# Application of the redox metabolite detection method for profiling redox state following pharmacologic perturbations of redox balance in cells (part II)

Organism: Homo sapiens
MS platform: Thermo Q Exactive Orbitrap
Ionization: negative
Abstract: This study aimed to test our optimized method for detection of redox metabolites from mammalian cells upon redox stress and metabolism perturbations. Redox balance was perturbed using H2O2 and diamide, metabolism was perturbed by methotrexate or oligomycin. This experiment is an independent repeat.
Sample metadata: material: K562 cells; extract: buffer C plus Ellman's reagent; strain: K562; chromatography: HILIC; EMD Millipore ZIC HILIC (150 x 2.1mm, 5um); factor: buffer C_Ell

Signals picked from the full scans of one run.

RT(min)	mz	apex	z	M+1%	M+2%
10.15	210.019	1.5e5	-	-	-
10.15	176.936	1.4e5	-	-	-
10.15	494.047	1.1e5	-	-	-
10.15	231.998	1.1e5	-	-	-
10.15	203.068	9.2e4	-	-	-
10.15	253.032	8.2e4	-	-	-
10.15	243.099	7.7e4	-	-	-
10.17	322.045	1.4e5	-	-	-
10.19	73.030	8.9e5	-	-	-
10.19	143.108	6.6e5	-	-	-
10.19	380.027	4.6e5	1	19	-
10.19	232.946	1.8e5	-	-	-
10.19	154.999	1.2e5	-	-	-
10.19	591.064	1.1e5	-	-	-
10.19	484.075	8.9e4	-	-	-
10.19	563.070	7.9e4	-	-	-
10.19	493.027	6.7e4	-	-	-
10.19	341.005	6.2e4	-	-	-
10.19	524.164	6.1e4	-	-	-
10.22	377.014	5.9e5	1	10	-
10.22	112.988	2.9e5	-	-	-
10.22	447.942	2.3e5	-	-	-
10.22	80.965	2.3e5	-	-	-
10.22	839.099	2.3e5	-	-	-
10.22	606.035	2.0e5	-	-	-
10.22	227.202	1.9e5	-	-	-
10.22	76.970	1.6e5	-	-	-
10.22	402.010	1.3e5	-	-	-
10.22	248.957	1.3e5	-	-	-
10.22	111.020	1.0e5	-	-	-
10.22	290.088	8.2e4	-	-	-
10.22	143.072	7.9e4	-	-	-
10.22	277.931	7.7e4	-	-	-
10.22	564.964	7.6e4	-	-	-
10.22	118.041	6.6e4	-	-	-
10.22	171.066	6.6e4	-	-	-
10.22	103.040	6.3e4	-	-	-
10.22	110.991	6.1e4	-	-	-
10.22	443.035	6.1e4	-	-	-
10.22	220.147	6.0e4	-	-	-
10.24	398.956	7.2e4	-	-	-
10.26	628.059	5.1e5	1	22	6
10.26	202.072	2.0e5	-	-	-
10.26	335.018	1.1e5	-	-	-
10.26	246.968	1.1e5	-	-	-
10.26	177.092	1.1e5	-	-	-
10.26	425.039	1.1e5	-	-	-
10.26	789.145	9.6e4	-	-	-
10.26	709.179	8.4e4	-	-	-
10.26	144.111	6.3e4	-	-	-
10.26	190.973	6.0e4	-	-	-
10.29	258.039	5.2e5	1	9	-
10.29	260.024	4.6e5	1	9	7
10.29	94.993	8.1e4	-	-	-
10.29	465.066	6.9e4	-	-	-
10.29	650.041	6.3e4	-	-	-
10.29	155.108	6.2e4	-	-	-
10.31	427.054	1.3e5	1	26	-
10.31	399.011	6.1e4	-	-	-
10.33	295.886	2.6e5	1	11	90
10.33	460.901	1.8e5	-	-	-
10.33	866.131	1.2e5	-	-	-
10.33	432.559	8.8e4	-	-	-
10.33	171.041	7.4e4	-	-	-
10.35	382.551	1.9e5	-	-	-
10.37	130.999	1.5e5	-	-	-
10.37	386.067	1.4e5	-	-	-
10.37	443.014	9.6e4	-	-	-
10.37	175.033	9.3e4	-	-	-
10.37	229.083	9.1e4	-	-	-
10.37	169.098	8.2e4	-	-	-
10.37	175.018	7.8e4	-	-	-
10.37	175.031	6.5e4	-	-	-
10.39	253.050	6.8e5	1	9	6
10.39	511.963	7.4e4	-	-	-
10.39	403.063	6.2e4	-	-	-
10.40	419.069	5.1e5	-	-	-
10.40	425.004	1.5e5	1	22	-
10.40	120.013	1.4e5	-	-	-
10.40	263.097	9.1e4	-	-	-
10.40	380.048	9.1e4	-	-	-
10.40	295.071	7.3e4	-	-	-
10.40	166.044	7.0e4	-	-	-
10.40	138.980	6.8e4	-	-	-
10.42	421.040	6.3e5	1	12	37
10.42	439.050	2.2e5	1	19	32
10.42	361.039	8.4e4	-	-	-
10.44	152.981	3.5e5	-	-	-
10.44	347.041	3.1e5	1	12	-
10.44	405.030	2.5e5	-	-	-
10.44	231.028	2.2e5	-	-	-
10.44	343.029	1.7e5	1	17	-
10.44	260.999	1.5e5	-	-	-
10.44	281.028	1.4e5	-	-	-
10.44	105.038	1.4e5	-	-	-
10.44	213.002	1.0e5	-	-	-
10.44	191.011	9.6e4	-	-	-
10.44	233.078	9.1e4	-	-	-
10.44	198.986	6.9e4	-	-	-
10.44	192.973	6.4e4	-	-	-
10.44	251.018	6.1e4	-	-	-
10.47	91.022	9.5e5	-	-	-
10.47	105.019	5.7e5	-	-	-
10.47	140.012	3.7e5	-	-	-
10.47	127.004	2.5e5	-	-	-
10.47	228.997	1.7e5	-	-	-
10.47	302.052	7.8e4	-	-	-
10.47	504.011	7.6e4	-	-	-
10.47	187.098	6.6e4	-	-	-
10.47	266.088	6.3e4	-	-	-
10.51	437.034	2.1e5	1	8	-
10.51	310.979	1.3e5	1	26	-
10.51	390.037	9.2e4	-	-	-
10.51	399.043	8.4e4	-	-	-
10.51	248.978	8.2e4	-	-	-
10.51	420.072	7.2e4	-	-	-
10.53	409.044	5.2e5	1	15	-
10.53	407.028	4.4e5	1	18	-
10.53	425.039	4.1e5	1	11	-
10.53	391.033	3.6e5	1	8	-
10.53	427.055	2.4e5	-	-	-
10.53	408.048	1.5e5	-	-	-
10.53	440.999	9.8e4	-	-	-
10.53	406.033	8.5e4	-	-	-
10.53	424.042	8.5e4	-	-	-
10.53	408.956	7.8e4	-	-	-
10.53	326.974	6.7e4	-	-	-
10.55	239.035	2.9e5	-	-	-
10.55	303.049	2.6e5	1	9	-
10.55	453.994	2.0e5	-	-	-
10.55	489.994	1.9e5	-	-	-
10.55	423.023	1.8e5	-	-	-
10.55	279.940	1.8e5	-	-	-
10.55	405.983	1.6e5	-	-	-
10.55	308.006	1.5e5	-	-	-
10.55	446.948	1.4e5	-	-	-
10.55	336.888	1.2e5	-	-	-
10.55	520.965	1.1e5	-	-	-
10.55	459.032	9.6e4	-	-	-
10.55	260.089	9.0e4	-	-	-
10.55	409.960	8.4e4	-	-	-
10.55	401.028	8.0e4	-	-	-
10.55	245.007	7.8e4	-	-	-
10.55	399.011	7.6e4	-	-	-
10.55	544.926	6.8e4	-	-	-
10.55	336.994	6.8e4	-	-	-
10.57	424.966	7.6e4	-	-	-
10.58	307.008	5.2e5	-	-	-
10.58	532.843	2.8e5	-	-	-
10.58	434.865	2.6e5	-	-	-
10.58	475.990	2.6e5	1	3	-
10.58	402.996	2.2e5	-	-	-
10.58	630.822	1.8e5	-	-	-
10.58	304.992	1.5e5	-	-	-
10.58	228.028	1.5e5	-	-	-
10.58	322.045	1.4e5	-	-	-
10.58	428.846	1.3e5	-	-	-
10.58	205.160	1.1e5	-	-	-
10.58	448.912	9.3e4	-	-	-
10.58	646.787	9.0e4	-	-	-
10.58	414.887	8.2e4	-	-	-
10.58	595.950	6.4e4	-	-	-
10.60	632.785	7.5e4	-	-	-
10.62	105.019	1.1e6	-	-	-
10.62	343.949	7.2e5	1	10	4
10.62	174.947	3.7e5	-	-	-
10.62	534.805	2.7e5	-	-	-
10.62	103.004	2.3e5	-	-	-
10.62	624.804	1.7e5	-	-	-
10.62	586.855	1.5e5	-	-	-
10.62	573.968	1.3e5	-	-	-
10.62	250.972	1.2e5	-	-	-
10.62	330.880	1.1e5	-	-	-
10.62	154.981	7.5e4	-	-	-
10.62	378.013	6.8e4	-	-	-
10.62	578.961	6.7e4	-	-	-
10.62	698.909	6.7e4	1	45	-
10.66	610.803	5.3e5	1	7	11
10.66	98.974	5.0e5	-	-	-
10.66	178.940	4.4e5	-	-	-
10.66	510.861	3.8e5	-	-	-
10.66	488.878	3.6e5	-	-	-
10.66	412.871	2.9e5	-	-	-
10.66	280.036	2.2e5	-	-	-
10.66	478.923	1.9e5	1	4	-
10.66	401.016	1.5e5	-	-	-
10.66	308.058	1.5e5	-	-	-
10.66	608.837	1.5e5	-	-	-
10.66	502.952	1.4e5	-	-	-
10.66	574.937	1.1e5	-	-	-
10.66	241.012	1.1e5	-	-	-
10.66	129.056	1.1e5	-	-	-
10.66	296.895	1.0e5	-	-	-
10.66	241.218	1.0e5	-	-	-
10.66	96.995	1.0e5	-	-	-
10.66	316.869	9.7e4	-	-	-
10.66	136.962	8.9e4	-	-	-
10.66	330.871	8.4e4	-	-	-
10.66	152.036	8.4e4	-	-	-
10.66	316.910	8.3e4	-	-	-
10.66	576.900	7.4e4	-	-	-
10.66	302.968	6.7e4	-	-	-
10.66	684.836	6.7e4	-	-	-
10.66	380.946	6.4e4	-	-	-
10.69	390.901	1.0e6	-	-	-
10.69	319.037	4.5e5	1	7	-
10.69	198.918	3.3e5	-	-	-
10.69	96.973	2.9e5	-	-	-
10.69	112.988	2.3e5	-	-	-
10.69	526.824	2.3e5	-	-	-
10.69	118.952	2.1e5	-	-	-
10.69	398.887	2.1e5	-	-	-
10.69	436.829	1.8e5	-	-	-
10.69	476.959	1.7e5	-	-	-
10.69	246.073	1.4e5	-	-	-
10.69	454.977	1.2e5	-	-	-
10.69	223.029	9.7e4	-	-	-
10.69	122.991	9.6e4	-	-	-
10.69	496.864	8.8e4	-	-	-
10.69	97.974	8.4e4	-	-	-
10.69	276.980	8.4e4	-	-	-
10.69	473.081	7.9e4	-	-	-
10.69	223.001	6.9e4	-	-	-
10.69	552.957	6.2e4	-	-	-
10.69	459.906	6.1e4	-	-	-
10.73	492.943	3.9e5	1	15	-
10.73	96.966	2.8e5	-	-	-
10.73	80.965	2.2e5	-	-	-
10.73	194.954	1.6e5	-	-	-
10.73	319.012	1.5e5	-	-	-
10.73	323.062	1.2e5	-	-	-
10.73	121.041	9.6e4	-	-	-
10.73	238.977	9.3e4	-	-	-
10.73	110.025	9.0e4	-	-	-
10.73	482.987	8.0e4	-	-	-
10.73	378.982	8.0e4	-	-	-
10.75	274.025	1.5e5	-	-	-
10.75	333.028	1.2e5	-	-	-
10.75	351.038	1.0e5	-	-	-
10.76	275.022	6.8e5	-	-	-
10.76	349.023	2.3e5	-	-	-
10.76	230.991	2.3e5	-	-	-
10.76	152.927	2.1e5	-	-	-
10.76	72.993	1.7e5	-	-	-
10.76	364.945	1.3e5	-	-	-
10.76	379.029	1.0e5	-	-	-
10.76	269.027	7.8e4	-	-	-
10.76	177.940	7.3e4	-	-	-
10.76	403.556	7.3e4	-	-	-
10.76	252.973	6.1e4	-	-	-
10.78	335.990	1.1e5	-	-	-
10.80	177.004	6.5e5	-	-	-
10.80	179.048	4.9e5	-	-	-
10.80	299.015	4.2e5	-	-	-
10.80	133.009	4.1e5	-	-	-
10.80	238.012	3.6e5	-	-	-
10.80	194.937	3.4e5	-	-	-
10.80	133.010	3.3e5	-	-	-
10.80	174.017	2.9e5	-	-	-
10.80	359.120	2.5e5	1	22	-
10.80	133.019	2.5e5	-	-	-
10.80	377.014	2.4e5	-	-	-
10.80	361.018	2.2e5	-	-	-
10.80	193.036	2.1e5	-	-	-
10.80	133.021	2.0e5	-	-	-
10.80	159.030	1.7e5	-	-	-
10.80	409.147	1.6e5	1	30	-
10.80	387.118	1.4e5	-	-	-
10.80	261.028	1.3e5	-	-	-
10.80	370.979	1.2e5	-	-	-
10.80	837.873	1.2e5	-	-	-
10.80	154.999	1.2e5	-	-	-
10.80	297.153	1.0e5	-	-	-
10.80	314.993	1.0e5	-	-	-
10.80	290.000	9.8e4	-	-	-
10.80	137.987	9.1e4	-	-	-
10.80	215.033	8.8e4	-	-	-
10.80	396.992	8.1e4	-	-	-
10.80	98.025	8.0e4	-	-	-
10.80	410.485	7.0e4	-	-	-
10.80	236.041	6.6e4	-	-	-
10.80	309.047	6.5e4	-	-	-
10.82	682.918	8.9e4	-	-	-
10.82	394.068	6.4e4	-	-	-
10.84	603.967	6.5e5	1	13	-
10.84	723.915	6.2e5	1	25	-
10.84	273.002	6.0e5	-	-	-
10.84	125.024	4.6e5	-	-	-
10.84	334.880	3.9e5	-	-	-
10.84	201.038	3.4e5	-	-	-
10.84	141.020	3.2e5	-	-	-
10.84	311.169	3.1e5	-	-	-
10.84	338.989	2.4e5	-	-	-
10.84	271.464	1.9e5	-	-	-
10.84	236.903	1.8e5	-	-	-
10.84	397.081	1.8e5	-	-	-
10.84	739.893	1.8e5	-	-	-
10.84	423.162	1.5e5	-	-	-
10.84	437.178	1.4e5	-	-	-
10.84	226.012	1.4e5	-	-	-
10.84	177.041	1.3e5	-	-	-
10.84	345.023	1.3e5	-	-	-
10.84	365.054	1.3e5	-	-	-
10.84	196.895	1.3e5	-	-	-
10.84	429.021	1.3e5	-	-	-
10.84	467.046	1.2e5	-	-	-
10.84	264.976	9.9e4	-	-	-
10.84	274.981	9.8e4	-	-	-
10.84	129.039	9.7e4	-	-	-
10.84	385.063	9.6e4	-	-	-
10.84	388.014	9.1e4	-	-	-
10.84	312.978	8.4e4	-	-	-
10.84	239.077	8.4e4	-	-	-
10.84	164.028	7.9e4	-	-	-
10.84	347.003	7.7e4	-	-	-
10.84	199.002	7.3e4	-	-	-
10.84	674.929	7.2e4	2	59	-
10.84	395.131	6.7e4	-	-	-
10.84	435.056	6.3e4	-	-	-
10.84	690.905	6.2e4	-	-	-
10.84	451.051	6.0e4	-	-	-
10.85	342.523	3.4e5	-	-	-
10.85	395.065	2.3e5	1	7	-
10.85	321.064	1.2e5	-	-	-
10.85	370.935	6.8e4	-	-	-
10.85	285.019	6.5e4	-	-	-
10.87	625.938	9.9e5	1	24	20
10.87	516.973	8.7e5	2	36	-
10.87	312.464	4.8e5	2	27	-
10.87	254.913	4.5e5	-	-	-
10.87	96.960	4.5e5	-	-	-
10.87	708.026	4.4e5	1	33	-
10.87	252.491	3.2e5	-	-	-
10.87	353.508	3.0e5	1	23	-
10.87	235.014	2.5e5	-	-	-
10.87	641.915	2.3e5	-	-	-
10.87	170.997	2.3e5	-	-	-
10.87	524.963	2.0e5	-	-	-
10.87	84.009	1.9e5	-	-	-
10.87	339.201	1.6e5	-	-	-
10.87	285.997	1.6e5	-	-	-
10.87	314.980	1.4e5	-	-	-
10.87	351.058	1.4e5	-	-	-
10.87	313.463	1.3e5	-	-	-
10.87	135.945	1.2e5	-	-	-
10.87	270.986	1.2e5	-	-	-
10.87	177.029	1.1e5	-	-	-
10.87	219.036	1.1e5	-	-	-
10.87	264.952	1.1e5	-	-	-
10.87	136.950	9.8e4	-	-	-
10.87	546.970	9.5e4	-	-	-
10.87	417.007	9.4e4	-	-	-
10.87	519.052	9.0e4	-	-	-
10.87	230.997	8.8e4	-	-	-
10.87	263.039	8.0e4	-	-	-
10.87	361.453	7.3e4	-	-	-
10.87	320.453	7.2e4	-	-	-
10.87	481.061	7.1e4	-	-	-
10.87	194.997	7.0e4	-	-	-
10.87	484.988	6.9e4	-	-	-
10.87	459.033	6.3e4	-	-	-
10.87	74.994	6.2e4	-	-	-
10.87	444.033	6.1e4	-	-	-
10.87	321.047	6.0e4	-	-	-
10.89	325.185	2.7e5	1	30	-
10.89	561.948	1.7e5	-	-	-
10.89	549.062	8.6e4	-	-	-
10.91	94.981	1.0e6	-	-	-
10.91	387.011	9.7e5	-	-	-
10.91	264.474	5.7e5	-	-	-
10.91	90.971	4.6e5	-	-	-
10.91	543.935	4.2e5	1	12	-
10.91	421.228	3.3e5	1	28	-
10.91	346.056	2.5e5	1	18	-
10.91	573.951	1.5e5	-	-	-
10.91	558.914	1.2e5	1	48	-
10.91	262.011	1.0e5	-	-	-
10.91	126.499	1.0e5	-	-	-
10.91	158.127	7.8e4	-	-	-
10.91	633.931	7.7e4	-	-	-
10.91	465.065	7.2e4	-	-	-
10.91	333.019	6.9e4	-	-	-
10.91	565.962	6.5e4	2	57	-
10.93	392.904	2.5e5	1	14	-
10.93	576.951	9.4e4	2	56	-
10.94	134.047	7.0e5	-	-	-
10.94	545.968	2.9e5	-	-	-
10.94	233.155	1.8e5	-	-	-
10.94	203.068	1.7e5	-	-	-
10.94	278.952	1.2e5	-	-	-
10.94	149.009	1.1e5	-	-	-
10.94	118.999	1.1e5	-	-	-
10.94	119.035	9.8e4	-	-	-
10.94	745.902	9.5e4	-	-	-
10.94	143.035	9.2e4	-	-	-
10.94	275.013	8.8e4	-	-	-
10.94	523.999	8.3e4	-	-	-
10.94	263.003	7.4e4	-	-	-
10.96	261.008	1.1e6	-	-	-
10.96	535.037	7.9e5	-	-	-
